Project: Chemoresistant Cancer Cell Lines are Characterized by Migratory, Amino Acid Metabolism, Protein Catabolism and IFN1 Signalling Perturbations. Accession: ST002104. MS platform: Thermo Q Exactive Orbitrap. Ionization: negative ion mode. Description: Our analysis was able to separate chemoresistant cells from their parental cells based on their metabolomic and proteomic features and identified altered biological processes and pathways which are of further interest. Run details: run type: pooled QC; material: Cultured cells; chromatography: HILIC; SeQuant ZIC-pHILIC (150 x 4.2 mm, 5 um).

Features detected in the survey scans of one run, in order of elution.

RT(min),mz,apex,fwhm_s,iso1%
8.99,203.8536,4.9e5,139,-
9.01,133.0503,3.9e5,20,-
9.02,228.8384,1.6e6,15,-
9.02,296.0992,5.8e5,15,-
9.02,147.0659,5.1e5,18,-
9.02,246.8038,4.8e5,14,-
9.02,235.8403,4.5e5,13,-
9.04,317.7707,1.4e6,16,-
9.04,303.7300,7.1e5,28,-
9.04,137.9077,5.9e5,15,-
9.04,230.8360,4.2e5,14,-
9.04,88.0401,3.9e5,12,-
9.05,226.8403,1.7e6,15,-
9.05,159.8865,9.9e5,18,-
9.05,205.8650,5.0e5,30,-
9.05,235.0718,4.8e5,12,-
9.05,237.8384,3.9e5,16,-
9.07,144.0662,2.4e6,16,-
9.07,206.8360,9.4e5,161,-
9.07,146.9080,7.9e5,14,-
9.07,161.8842,7.4e5,15,-
9.07,406.7031,4.8e5,16,-
9.10,141.9204,4.2e5,13,-
9.10,167.0574,4.0e5,40,-
9.11,98.9335,1.7e6,34,-
9.11,100.9853,7.0e5,55,-
9.13,96.9353,3.3e6,13,-
9.13,216.7949,1.4e6,18,-
9.13,204.8379,8.5e5,158,-
9.13,305.7278,5.6e5,25,-
9.13,289.9674,5.4e5,11,-
9.14,214.7975,2.3e6,20,-
9.14,212.7997,1.6e6,18,-
9.14,287.9702,5.3e5,15,-
9.14,203.8498,4.0e5,29,-
9.16,190.0716,3.5e6,18,-
9.22,144.9751,4.4e5,54,-
9.22,148.0070,3.9e5,15,-
9.28,142.0506,1.8e6,14,-
9.28,309.8456,8.7e5,15,-
9.28,185.1052,8.7e5,24,-
9.28,300.8796,3.9e5,13,-
9.30,372.2210,1.0e6,36,-
9.30,216.0871,9.4e5,14,-
9.31,618.3524,1.8e6,16,36
9.31,287.0316,8.3e5,8,-
9.31,190.0174,7.4e5,12,-
9.31,200.9837,6.6e5,12,-
9.31,307.8480,4.7e5,15,-
9.34,209.9494,1.0e6,13,-
9.34,487.3044,6.3e5,10,26
9.34,205.8667,4.3e5,19,-
9.36,211.9472,8.3e5,12,-
9.36,205.8478,5.7e5,45,-
9.36,563.3098,5.1e5,16,-
9.39,311.8432,4.5e5,15,-
9.39,159.0294,4.5e5,15,-
9.39,205.8158,4.3e5,109,-
9.48,212.7997,1.4e6,15,-
9.48,216.7949,1.1e6,13,-
9.49,230.7657,2.9e6,61,-
9.49,214.7975,1.8e6,16,-
9.52,103.0398,1.3e6,35,-
9.52,278.9484,5.5e5,14,-
9.52,280.9461,3.9e5,15,-
9.54,587.2000,8.2e5,55,-
9.54,425.1194,6.0e5,11,-
9.54,196.0282,4.8e5,12,-
9.54,321.6959,4.0e5,22,-
9.55,292.1396,1.8e6,29,18
9.55,199.0720,3.9e5,22,-
9.57,118.8966,1.7e6,88,-
9.57,161.8842,7.0e5,30,-
9.57,259.9569,4.0e5,17,-
9.60,340.9598,4.2e5,8,-
9.61,404.1300,5.5e5,14,-
9.61,238.1072,3.8e5,19,-
9.63,408.1401,3.3e6,10,25
9.63,243.0616,2.9e6,13,12
9.63,740.4930,1.8e6,24,39
9.63,341.0789,5.5e5,13,-
9.64,306.0573,2.6e6,10,11
9.64,350.9020,8.3e5,17,-
9.64,164.0598,7.4e5,9,-
9.64,257.9593,4.6e5,23,-
9.64,393.0686,4.0e5,11,-
9.66,316.7257,3.5e6,172,-
9.66,263.9672,2.6e6,14,17
9.66,147.0447,2.1e6,15,-
9.66,164.0856,1.0e6,14,-
9.66,164.0570,1.0e6,15,-
9.66,246.0020,9.7e5,14,-
9.66,391.0697,7.7e5,12,-
9.66,176.0712,6.0e5,63,-
9.66,224.8014,4.0e5,14,-
9.66,280.7949,3.9e5,9,-
9.67,244.0044,2.3e6,15,-
9.67,352.8998,8.7e5,12,-
9.67,345.0661,7.8e5,9,-
9.67,355.0346,7.7e5,12,-
